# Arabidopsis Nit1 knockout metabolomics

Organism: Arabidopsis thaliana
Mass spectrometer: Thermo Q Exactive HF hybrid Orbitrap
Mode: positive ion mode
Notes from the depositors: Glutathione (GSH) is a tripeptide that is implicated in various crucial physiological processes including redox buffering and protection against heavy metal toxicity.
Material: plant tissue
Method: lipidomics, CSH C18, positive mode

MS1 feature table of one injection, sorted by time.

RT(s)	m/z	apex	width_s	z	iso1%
100	537.3559	5.6e5	3	1	32
101	437.3422	6.1e5	3	1	37
101	370.2957	3.5e6	3	1	27
101	353.2691	1.8e6	3	1	23
101	398.3271	9.2e5	3	1	29
101	391.2251	8.2e5	3	1	26
102	692.4511	8.5e5	3	1	42
102	660.4247	2.5e6	3	1	35
102	149.0236	4.0e6	9	-	-
103	590.2971	7.4e5	3	1	18
103	127.5864	7.3e5	3	-	-
104	530.3490	7.0e5	3	1	32
105	174.1280	4.7e6	3	1	13
105	372.3477	1.4e6	3	1	29
105	325.2354	5.5e5	3	1	19
106	718.4669	1.0e6	4	1	39
107	581.4000	5.8e5	13	1	39
109	141.0006	2.9e6	17	1	6
111	149.0236	5.2e6	9	-	-
111	401.2843	8.8e5	3	1	37
111	676.4199	8.1e5	3	1	37
112	812.5084	1.1e6	4	1	44
112	424.3639	9.3e5	3	1	24
112	468.3900	7.2e5	2	1	24
113	380.3374	8.9e5	3	1	30
113	336.3264	6.2e5	3	1	26
113	337.2014	1.1e6	3	1	26
113	572.3956	9.0e5	3	1	57
113	336.3113	8.9e5	3	1	20
113	275.2585	5.5e5	3	1	19
114	523.2465	1.8e6	3	1	37
114	529.3281	1.2e6	3	-	-
114	666.4354	1.1e6	3	1	43
114	435.2898	7.8e5	4	1	33
116	163.1330	1.5e6	26	-	-
117	770.4614	8.1e5	3	1	49
117	595.3405	1.0e6	3	1	35
117	644.4893	6.2e5	2	1	50
117	479.3527	3.5e6	3	1	34
117	539.3740	2.4e6	3	1	38
117	419.3314	1.3e6	3	1	36
118	798.4929	4.4e6	3	1	48
118	325.2741	6.5e5	4	1	26
119	507.2726	1.3e6	3	1	38
119	485.2904	1.3e6	3	1	33
119	352.3215	7.8e5	3	1	28
120	285.2217	1.1e6	3	1	24
120	786.4929	9.1e5	3	1	42
120	149.0237	4.1e6	2	-	-
120	303.2323	6.6e5	4	1	20
121	439.3576	3.1e6	3	1	36
122	617.4208	1.2e6	9	1	52
122	502.4261	1.2e6	2	1	39
122	455.3525	6.8e5	3	1	24
122	377.2666	1.2e6	3	1	25
123	259.2060	2.9e6	3	1	21
123	163.1330	1.4e6	12	-	-
124	624.4112	1.2e6	7	-	-
124	704.4873	5.1e6	3	1	42
124	530.3484	1.7e6	3	1	32
124	507.2723	1.1e6	3	1	30
124	437.3419	9.2e5	3	1	24
124	797.4457	6.6e5	3	1	47
125	574.4109	6.0e5	3	1	33
126	537.3558	5.8e6	3	1	35
126	149.0235	5.5e6	8	-	-
126	141.0006	2.9e6	4	-	-
126	560.4319	2.1e6	3	1	34
126	419.3312	1.1e6	3	1	30
126	497.3630	8.2e5	2	1	32
126	287.2009	7.0e5	3	1	22
126	255.2320	6.8e5	2	1	16
126	300.2899	6.2e5	3	1	18
126	451.3576	6.2e5	2	1	29
127	623.4079	2.9e6	7	-	-
127	524.3717	8.2e5	3	1	32
127	339.3051	5.7e5	3	1	25
128	360.3628	1.4e6	2	1	25
129	372.3112	1.8e6	3	1	25
129	355.2847	7.9e5	3	1	25
130	662.4402	5.2e6	3	1	36
130	684.4223	1.3e6	3	1	39
130	706.4041	7.2e5	3	1	45
131	565.4049	3.2e6	3	1	40
131	141.0006	3.0e6	6	1	8
131	181.1225	1.3e6	4	1	11
131	214.1021	1.0e6	54	-	-
131	283.2059	5.9e5	2	2	35
131	600.4179	3.8e6	5	-	-
132	507.2724	1.2e6	2	1	35
132	485.2903	8.2e5	3	1	30
132	317.1793	5.9e5	3	1	24
133	720.4825	1.7e6	3	1	39
136	650.4403	5.8e5	6	1	38
136	163.1331	1.4e6	5	-	-
136	482.4061	5.7e5	3	1	26
136	260.2378	7.5e5	3	1	20
137	623.4081	3.7e6	3	1	46
137	438.3796	9.1e5	3	1	27
137	646.4847	7.5e5	3	1	43
